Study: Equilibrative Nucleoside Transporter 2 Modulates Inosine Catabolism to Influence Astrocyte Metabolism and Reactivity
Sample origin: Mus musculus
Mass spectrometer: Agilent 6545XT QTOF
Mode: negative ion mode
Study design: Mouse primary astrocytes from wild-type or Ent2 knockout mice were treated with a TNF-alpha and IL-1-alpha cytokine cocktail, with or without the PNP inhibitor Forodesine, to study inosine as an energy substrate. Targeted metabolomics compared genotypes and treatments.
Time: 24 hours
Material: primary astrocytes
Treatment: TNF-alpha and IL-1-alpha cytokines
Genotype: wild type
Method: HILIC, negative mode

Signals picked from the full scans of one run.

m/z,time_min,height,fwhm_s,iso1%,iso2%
77.0,1.78,4.4e2,33,-,-
66.0,1.79,6.2e2,36,-,-
112.1,1.82,4.1e2,4,-,-
129.1,1.83,4.9e2,11,-,-
121.0,1.85,1.2e3,31,-,-
280.0,1.86,3.8e2,3,-,-
198.0,1.89,9.0e3,4,12,-
181.0,1.89,7.3e2,5,-,-
72.0,1.89,4.9e2,3,-,-
134.9,1.90,3.0e3,3,-,-
200.0,1.90,3.0e3,5,15,-
92.9,1.90,2.2e3,3,-,-
166.0,1.90,1.3e3,2,-,-
94.9,1.90,1.2e3,3,-,-
136.9,1.90,9.1e2,3,-,-
146.0,1.90,7.8e2,3,-,-
88.0,1.90,5.3e2,2,-,-
135.0,1.90,4.8e2,2,-,-
258.9,1.91,3.3e3,2,-,-
189.0,1.91,9.7e2,2,-,-
234.0,1.91,6.4e2,2,-,-
257.9,1.91,6.0e2,4,-,-
199.0,1.92,1.6e3,2,-,-
97.0,1.93,1.6e3,10,-,-
99.0,1.97,4.6e2,6,-,-
199.0,2.07,7.7e2,4,-,-
99.9,2.10,6.5e2,6,-,-
258.9,2.11,3.2e3,5,16,-
146.0,2.11,1.4e3,4,-,-
203.0,2.11,5.5e2,2,-,-
232.9,2.11,5.3e2,4,-,-
83.0,2.12,1.4e4,8,-,-
85.0,2.12,4.1e3,9,-,-
92.9,2.12,2.0e3,9,-,-
134.9,2.12,1.7e3,9,-,-
94.9,2.12,1.2e3,10,-,-
257.9,2.12,8.3e2,4,-,-
67.0,2.12,6.4e2,38,-,-
98.9,2.12,2.3e5,31,-,-
100.9,2.12,5.6e4,29,-,-
136.9,2.13,6.8e2,7,-,-
157.0,2.20,7.9e2,6,-,-
164.1,2.22,6.0e2,6,-,-
89.0,2.27,6.0e2,5,-,-
355.1,2.32,6.8e2,8,-,-
130.1,2.35,1.5e3,16,-,-
260.1,2.37,4.1e3,4,10,-
216.1,2.37,1.9e3,5,-,-
159.1,2.37,1.2e3,5,-,-
218.1,2.41,1.4e3,4,-,-
173.0,2.42,4.9e2,11,-,-
154.9,2.42,4.3e2,9,-,-
141.0,2.43,7.2e2,6,-,-
65.0,2.44,5.4e2,3,-,-
72.0,2.48,1.0e3,2,-,-
117.0,2.49,1.0e3,4,-,-
453.0,2.49,4.5e2,3,-,-
214.0,2.50,6.6e4,4,5,22
197.0,2.50,1.7e3,4,-,-
72.0,2.50,7.4e2,5,-,-
199.0,2.50,6.5e2,3,-,-
140.0,2.50,5.1e2,3,-,-
89.0,2.50,5.1e2,3,-,-
236.0,2.50,4.9e2,7,-,-
134.1,2.51,6.9e2,6,-,-
451.0,2.51,6.4e2,3,-,-
153.0,2.51,4.8e2,3,-,-
127.0,2.51,3.9e2,2,-,-
151.0,2.55,2.4e3,4,-,-
328.0,2.56,8.9e2,2,-,-
117.0,2.56,5.2e2,4,-,-
219.0,2.57,1.1e3,3,-,-
334.1,2.57,8.8e2,4,-,-
148.0,2.57,1.1e3,3,-,-
212.0,2.57,6.1e2,2,-,-
128.0,2.59,7.5e3,3,6,-
146.0,2.59,5.2e2,3,-,-
237.1,2.60,9.8e2,3,-,-
77.0,2.62,1.2e3,27,-,-
121.0,2.62,3.1e3,46,-,-
141.0,2.67,4.6e2,9,-,-
165.0,2.70,9.1e2,25,-,-
77.0,2.71,2.0e3,67,-,-
249.0,2.71,8.8e2,4,-,-
190.0,2.72,5.7e2,35,-,-
146.0,2.72,1.2e3,38,-,-
271.0,2.74,1.9e3,9,-,-
95.0,2.79,7.5e2,42,-,-
206.0,2.85,4.9e2,9,-,-
352.1,2.86,1.7e3,2,-,-
59.0,2.86,1.0e3,4,-,-
141.0,2.86,6.6e2,9,-,-
180.1,2.90,5.8e2,8,-,-
154.9,2.91,3.8e2,6,-,-
173.0,2.92,4.8e2,12,-,-
116.1,2.94,7.3e2,12,-,-
249.0,2.98,1.8e3,68,-,-
271.0,3.01,1.8e3,10,-,-
128.0,3.02,4.0e3,5,-,-
124.0,3.05,8.4e4,6,2,3
80.0,3.05,2.8e4,5,-,-
249.0,3.05,1.9e3,4,-,-
82.0,3.06,1.1e3,5,-,-
67.0,3.11,4.7e2,19,-,-
66.0,3.12,6.7e2,69,-,-
114.1,3.14,8.0e2,10,-,-
217.0,3.17,1.3e3,23,-,-
201.0,3.17,9.2e2,23,-,-
181.1,3.17,6.9e2,8,-,-
187.1,3.19,8.2e2,4,-,-
154.9,3.19,5.5e2,8,-,-
116.9,3.19,3.9e2,10,-,-
173.0,3.20,1.0e3,7,-,-
61.0,3.24,4.2e2,2,-,-
119.0,3.26,3.8e3,2,-,-
294.9,3.26,1.8e3,2,-,-
546.8,3.26,5.5e2,2,-,-
448.8,3.26,4.4e2,2,-,-
141.0,3.26,2.7e3,4,-,-
392.9,3.26,2.6e3,4,-,-
490.9,3.26,1.9e3,5,-,-
644.8,3.26,6.1e2,2,-,-
394.9,3.26,6.0e2,4,-,-
115.0,3.27,1.4e3,5,-,-
159.0,3.27,6.8e2,4,-,-
492.9,3.27,6.4e2,6,-,-
742.8,3.27,5.8e2,4,-,-
312.9,3.27,4.9e2,17,-,-
408.9,3.28,4.8e3,9,-,-
588.8,3.28,3.8e3,8,-,-
410.9,3.28,1.1e3,10,-,-
840.7,3.28,4.5e2,5,-,-
854.7,3.28,4.2e2,3,-,-
506.9,3.29,4.2e3,7,10,28
788.8,3.29,5.8e2,20,-,-
938.7,3.29,3.9e2,3,-,-
686.8,3.30,5.7e3,12,10,-
310.9,3.30,3.0e3,9,-,-
604.9,3.30,2.4e3,14,-,-
143.0,3.30,6.7e2,9,-,-
784.8,3.31,4.3e3,18,14,-
688.8,3.31,2.4e3,15,12,-
590.8,3.31,1.4e3,11,-,-
409.9,3.31,3.8e2,4,-,-
786.8,3.31,2.5e3,15,12,-
606.9,3.31,8.2e2,14,-,-
744.8,3.32,2.0e4,3,-,-
159.0,3.32,1.5e4,4,-,-
884.8,3.32,2.0e3,22,-,-
982.7,3.33,2.6e3,21,21,27
1080.7,3.33,1.2e3,21,27,-
1082.7,3.33,4.3e2,22,-,-
980.7,3.34,3.2e3,21,28,-
882.8,3.34,3.0e3,23,19,-
1078.7,3.34,1.3e3,22,30,-
1274.7,3.34,4.1e2,20,-,-
690.8,3.35,5.0e2,18,-,-
1276.7,3.36,5.5e2,20,-,-
885.8,3.37,4.3e2,12,-,-
940.8,3.38,4.7e3,4,-,-
1178.7,3.38,7.8e2,21,-,-
1176.7,3.39,7.2e2,21,-,-
886.8,3.40,5.1e2,22,-,-
648.9,3.41,1.7e4,22,-,-
650.9,3.41,2.1e3,23,-,-
646.9,3.44,5.3e4,23,-,-
256.0,3.46,1.3e3,24,-,-
1039.8,3.46,1.0e3,17,-,-
744.8,3.47,3.5e4,20,-,-
61.0,3.47,6.2e2,28,-,-
746.8,3.48,1.4e4,21,-,-
748.8,3.48,1.9e3,22,-,-
647.9,3.49,3.8e3,23,-,-
60.0,3.49,2.4e3,30,-,-
1139.8,3.50,4.2e2,18,-,-
845.8,3.51,1.1e3,21,-,-
990.8,3.51,4.6e2,18,72,-
552.9,3.51,1.2e3,23,-,-
451.9,3.52,5.5e3,22,-,-
1236.7,3.55,9.1e2,16,-,-
1334.7,3.55,5.0e2,14,-,-
745.9,3.56,3.0e3,21,-,-
846.8,3.56,1.5e3,21,-,-
842.8,3.56,1.8e4,20,-,-
1038.8,3.56,2.9e3,19,-,-
1234.7,3.56,7.1e2,18,86,-
1186.7,3.56,4.4e2,15,-,-
1285.7,3.57,4.2e2,13,-,-
159.0,3.58,1.7e4,21,4,-
944.8,3.58,1.0e3,20,-,-
548.9,3.59,4.6e4,22,7,-
255.0,3.59,2.7e4,24,-,-
158.0,3.59,1.0e4,25,-,-
940.8,3.59,7.6e3,16,18,-
942.8,3.59,4.7e3,20,-,-
356.9,3.59,7.8e2,24,-,-
1237.7,3.59,3.8e2,14,-,-
844.8,3.60,8.8e3,20,-,-
257.0,3.60,2.7e3,24,-,-
1136.8,3.60,1.0e3,18,69,-
1187.7,3.60,4.4e2,14,58,-
352.9,3.61,1.1e5,23,4,13
450.9,3.61,1.0e5,22,-,-
1040.8,3.61,2.2e3,19,25,27
843.8,3.61,2.1e3,21,-,-
1333.7,3.61,3.7e2,13,-,-
157.0,3.61,3.9e5,25,-,-
59.0,3.61,1.8e5,31,-,-
452.9,3.61,2.0e4,22,7,7
550.9,3.61,1.2e4,22,-,-
1138.8,3.61,1.2e3,18,-,-
943.8,3.61,8.1e2,20,-,-
1088.8,3.61,4.4e2,17,-,-
1284.7,3.61,4.4e2,16,-,-
88.0,3.66,1.0e3,8,-,-
532.9,3.68,1.4e4,2,8,18
630.9,3.68,1.1e4,2,10,28
728.9,3.68,8.4e3,3,13,-
826.9,3.68,5.4e3,3,12,-
730.9,3.68,2.7e3,3,-,-
924.8,3.68,2.1e3,2,-,-
1022.8,3.68,1.0e3,2,-,-
1024.8,3.68,7.5e2,4,-,-
866.8,3.68,5.4e2,2,-,-
964.8,3.68,5.3e2,2,-,-
434.9,3.69,3.6e4,2,5,13
337.0,3.69,3.2e4,2,4,9
239.0,3.69,1.9e4,2,5,5
516.9,3.69,1.2e4,1,-,-
614.9,3.69,1.1e4,2,-,-
712.9,3.69,8.2e3,2,-,-
810.9,3.69,4.8e3,1,-,-
908.9,3.69,1.7e3,1,-,-
392.9,3.69,7.1e2,2,-,-
572.9,3.69,4.7e2,2,-,-
321.0,3.70,4.6e4,2,4,4
419.0,3.70,3.7e4,2,5,7
501.0,3.70,1.9e4,1,7,9
599.0,3.70,1.4e4,2,-,-
681.0,3.70,1.3e4,1,-,-
696.9,3.70,1.0e4,2,-,-
860.9,3.70,2.3e3,1,-,-
518.9,3.70,1.6e3,2,-,-
403.0,3.71,6.5e4,2,5,3
665.0,3.71,2.6e4,2,9,8
583.0,3.71,2.1e4,2,7,8
763.0,3.71,8.2e3,2,-,-
926.9,3.71,2.0e3,2,24,27
683.0,3.71,1.8e3,2,-,-
99.0,3.71,9.4e2,2,-,-
361.0,3.71,8.8e2,2,-,-
950.9,3.71,8.2e2,2,-,-
868.9,3.71,7.2e2,3,-,-
97.0,3.71,5.2e2,6,-,-
966.8,3.71,5.1e2,4,-,-
141.0,3.71,8.4e5,5,3,-
567.0,3.71,3.9e4,4,8,4
485.0,3.71,3.6e4,3,6,4
747.0,3.71,1.5e4,2,12,-
829.0,3.71,6.7e3,3,14,12
911.0,3.71,2.9e3,4,20,-
1008.9,3.71,1.0e3,3,-,-
1016.9,3.71,6.1e2,3,78,-
223.0,3.72,8.8e4,5,3,1
649.0,3.72,5.3e4,4,9,4
993.0,3.72,1.7e3,4,30,-
1075.0,3.72,7.3e2,3,-,-
305.0,3.73,2.1e5,4,4,1
731.0,3.73,3.4e4,3,11,5
813.0,3.73,1.4e4,3,13,7
895.0,3.73,4.9e3,3,19,8
977.0,3.73,3.4e3,2,22,-
1059.0,3.73,1.2e3,3,38,-
387.0,3.74,2.7e5,3,5,1
469.0,3.74,1.3e5,3,6,1
551.0,3.74,9.2e4,3,8,1
633.0,3.74,8.3e4,3,8,2
715.0,3.74,5.2e4,2,10,2
797.0,3.74,1.5e4,2,12,3
879.0,3.74,4.3e3,2,17,-
961.0,3.74,1.8e3,2,25,-
1001.0,3.74,1.1e3,3,29,-
985.0,3.74,9.4e2,2,31,-
1043.0,3.74,7.1e2,2,-,-
1141.0,3.74,6.6e2,2,-,-
1083.0,3.74,5.3e2,2,-,-
1067.0,3.74,5.2e2,2,-,-
143.0,3.75,2.9e3,5,-,-
575.0,3.75,2.4e3,3,15,-
657.0,3.75,2.1e3,3,17,-
837.0,3.75,1.7e3,4,-,-
739.0,3.75,1.7e3,3,-,-
821.0,3.75,1.2e3,3,-,-
919.0,3.75,1.2e3,4,-,-
1165.0,3.75,3.7e2,2,-,-
411.0,3.76,3.3e3,4,-,-
591.0,3.76,2.2e3,4,-,-
673.0,3.76,2.0e3,4,16,-
493.0,3.76,2.0e3,3,-,-
755.0,3.76,1.9e3,4,-,-
263.0,3.76,1.7e3,5,-,-
427.0,3.76,1.5e3,4,-,-
509.0,3.76,1.3e3,3,-,-
852.9,3.76,1.1e3,5,-,-
934.9,3.76,9.6e2,5,-,-
345.0,3.76,4.2e3,5,-,-
329.0,3.76,2.9e3,5,-,-
509.0,3.76,1.7e3,3,-,-
770.9,3.76,1.1e3,5,-,-
525.0,3.76,1.1e3,5,-,-
127.0,3.76,7.5e2,6,-,-
786.9,3.76,6.8e2,2,-,-
607.0,3.76,3.9e2,3,-,-
606.9,3.77,1.5e3,3,-,-
181.0,3.77,1.5e3,5,-,-
427.0,3.77,1.2e3,3,-,-
524.9,3.77,9.4e2,3,-,-
337.0,3.77,4.6e2,3,-,-
458.9,3.77,3.9e2,6,-,-
247.0,3.78,1.4e3,5,-,-
622.9,3.78,9.0e2,3,-,-
376.9,3.78,6.0e2,10,-,-
345.0,3.79,1.3e3,4,-,-
540.9,3.79,6.5e2,5,-,-
157.0,3.80,5.7e3,6,-,-
99.0,3.80,2.3e3,6,-,-
377.0,3.80,5.1e2,3,-,-
159.0,3.80,4.6e2,7,-,-
360.9,3.81,1.1e3,7,-,-
443.0,3.81,5.8e2,8,-,-
119.0,3.81,6.5e3,3,-,-
221.0,3.81,7.1e2,2,-,-
638.9,3.81,4.4e2,3,-,-
217.0,3.84,3.6e2,18,-,-
278.9,3.87,6.0e2,10,-,-
195.1,3.89,6.3e2,4,-,-
117.0,3.89,3.6e2,3,-,-
115.0,3.90,4.3e2,8,-,-
167.0,3.98,5.9e2,5,-,-
220.9,3.98,4.1e2,29,-,-
145.1,4.00,8.3e3,6,7,-
83.0,4.00,2.4e3,13,-,-
127.1,4.00,1.4e3,6,-,-
183.0,4.00,8.8e2,6,-,-
101.1,4.01,6.0e2,6,-,-
128.0,4.01,5.0e2,5,-,-
85.0,4.01,8.4e2,13,-,-
74.0,4.06,1.0e3,10,-,-
104.0,4.06,2.4e3,6,-,-
131.0,4.06,3.8e2,5,-,-
87.0,4.07,4.5e2,6,-,-
79.0,4.11,1.1e3,5,-,-
242.1,4.11,9.6e3,5,7,-
316.1,4.11,5.2e3,5,10,-
171.0,4.11,5.6e2,6,-,-
173.0,4.14,4.0e2,5,-,-
99.0,4.15,6.2e2,6,-,-
161.0,4.15,5.8e2,4,-,-
61.0,4.16,5.1e2,27,-,-
85.0,4.22,2.4e4,4,3,11
129.0,4.22,1.6e3,4,-,-
131.0,4.24,6.9e2,4,-,-
79.0,4.25,1.1e3,6,-,-
214.0,4.26,5.8e3,6,7,-
140.0,4.26,6.6e2,6,-,-
98.9,4.30,2.6e4,72,-,-
100.9,4.31,6.9e3,72,-,-
320.1,4.31,6.9e2,4,-,-
239.1,4.34,6.0e2,7,-,-
359.1,4.35,1.2e3,5,-,-
99.0,4.35,9.4e2,6,-,-
101.0,4.35,5.6e2,5,-,-
125.0,4.36,9.8e2,4,-,-
179.1,4.36,7.2e4,5,4,1
161.0,4.36,4.0e3,5,-,-
87.0,4.36,3.6e3,5,-,-
71.0,4.37,6.0e2,6,-,-
154.9,4.39,4.3e2,8,-,-
73.0,4.47,4.1e3,4,-,-
117.0,4.47,7.7e2,5,-,-
103.0,4.49,5.8e2,2,-,-
146.0,4.49,5.3e2,20,-,-
288.1,4.49,3.7e2,3,-,-
421.1,4.50,1.2e4,3,13,6
174.0,4.50,3.3e3,3,-,-
88.0,4.50,3.2e3,4,-,-
130.1,4.50,2.8e3,3,-,-
115.0,4.50,6.6e2,3,-,-
129.0,4.50,6.2e2,4,-,-
419.1,4.50,3.5e3,4,19,-
306.1,4.50,2.8e3,3,-,-
147.0,4.50,9.6e2,4,-,-
459.0,4.50,7.7e2,3,-,-
101.0,4.50,6.2e2,5,-,-
71.0,4.51,5.7e2,5,-,-
272.1,4.51,4.7e2,3,-,-
331.1,4.53,5.2e2,2,-,-
102.1,4.54,2.7e4,4,3,-
146.0,4.54,2.4e4,4,5,-
128.0,4.54,4.7e3,4,-,-
